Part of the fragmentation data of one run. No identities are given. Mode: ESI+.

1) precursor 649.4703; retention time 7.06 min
(89.0620, 1)
(133.0898, 1)
(337.1160, 2)
(369.1844, 1)
(371.2224, 1)
(646.4112, 4)
(646.9152, 3)
(647.4183, 3)
(647.9151, 1)
(649.4716, 100)

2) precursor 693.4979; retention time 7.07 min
(133.0907, 1)
(337.1128, 1)
(341.2790, 1)
(353.2116, 1)
(371.2263, 1)
(379.1647, 2)
(395.2871, 1)
(690.4406, 20)
(690.9422, 15)
(691.4434, 11)
(691.9447, 3)
(693.4993, 100)

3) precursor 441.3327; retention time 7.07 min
(81.0726, 1)
(121.1033, 1)
(125.0991, 1)
(133.1029, 1)
(145.1055, 1)
(233.0787, 1)
(251.0883, 1)
(277.1025, 1)
(295.1935, 1)
(353.2094, 1)
(371.2205, 1)
(438.2766, 1)
(438.7744, 2)
(439.3191, 1)
(441.3330, 100)

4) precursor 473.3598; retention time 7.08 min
(471.3068, 1)
(473.3611, 100)

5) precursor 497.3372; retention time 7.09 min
(89.0620, 4)
(98.9880, 1)
(133.0905, 3)
(144.0827, 1)
(155.0148, 4)
(177.1187, 2)
(233.0761, 1)
(241.2238, 4)
(251.0910, 1)
(277.1060, 1)
(319.1469, 1)
(371.2237, 1)
(415.1985, 1)
(419.2404, 1)
(433.2031, 1)
(477.3104, 1)
(494.3279, 11)
(494.8300, 8)
(495.3291, 6)
(495.8287, 1)
(497.3373, 100)

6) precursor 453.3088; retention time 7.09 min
(71.0872, 1)
(85.1037, 2)
(89.0624, 4)
(133.0917, 3)
(177.1162, 2)
(207.0602, 1)
(218.1059, 1)
(225.0763, 1)
(233.0769, 2)
(241.2236, 7)
(251.0880, 3)
(275.1209, 3)
(277.1024, 2)
(353.2144, 2)
(371.2241, 3)
(427.3364, 1)
(428.2886, 2)
(428.7895, 2)
(450.3008, 29)
(450.8018, 20)
(451.3093, 10)
(451.8052, 1)
(453.3093, 100)

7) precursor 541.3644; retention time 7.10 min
(85.1035, 1)
(89.0626, 2)
(109.1051, 1)
(133.0900, 3)
(144.0816, 1)
(166.0956, 1)
(177.1182, 2)
(188.1072, 1)
(221.1460, 1)
(241.2246, 5)
(242.2288, 1)
(251.0915, 1)
(289.1696, 1)
(333.2008, 1)
(371.2228, 1)
(538.3571, 8)
(538.8577, 5)
(539.3649, 5)
(539.6715, 1)
(539.8608, 1)
(541.3648, 100)

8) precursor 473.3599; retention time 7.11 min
(89.0621, 1)
(133.0899, 1)
(427.3353, 1)
(471.3095, 1)
(471.3486, 1)
(473.3620, 100)

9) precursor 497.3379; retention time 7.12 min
(71.0876, 1)
(85.1046, 1)
(89.0625, 3)
(95.0887, 1)
(98.9871, 1)
(133.0900, 4)
(144.0817, 1)
(155.0153, 2)
(166.0956, 1)
(177.1176, 2)
(207.0608, 1)
(233.0791, 1)
(241.2244, 4)
(251.0895, 1)
(319.1485, 1)
(333.1999, 1)
(419.2406, 1)
(477.3134, 1)
(494.3285, 12)
(494.8307, 9)
(495.3331, 6)
(495.8332, 1)
(497.3381, 100)

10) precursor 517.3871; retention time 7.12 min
(85.1032, 1)
(89.0629, 1)
(133.0903, 3)
(144.0821, 1)
(166.0977, 1)
(177.1175, 1)
(277.1036, 1)
(515.3414, 2)
(515.3712, 3)
(517.3900, 100)

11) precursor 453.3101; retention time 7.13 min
(85.1027, 1)
(89.0622, 4)
(133.0900, 4)
(177.1172, 2)
(207.0613, 2)
(233.0782, 2)
(241.2255, 5)
(251.0894, 4)
(275.1197, 2)
(277.1057, 3)
(321.1365, 1)
(428.2897, 2)
(428.7834, 1)
(450.3013, 32)
(450.8036, 22)
(451.3081, 11)
(451.8050, 2)
(453.3105, 100)

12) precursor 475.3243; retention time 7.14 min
(472.3158, 13)
(472.8171, 9)
(473.3620, 100)
(475.3243, 64)

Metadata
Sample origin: Homo sapiens
MS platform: impact
Method: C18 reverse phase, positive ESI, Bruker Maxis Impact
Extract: methanol-water (1:1)
Clinical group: healthy
Material: feces
Project: SEED Grants - - Fecal
MassIVE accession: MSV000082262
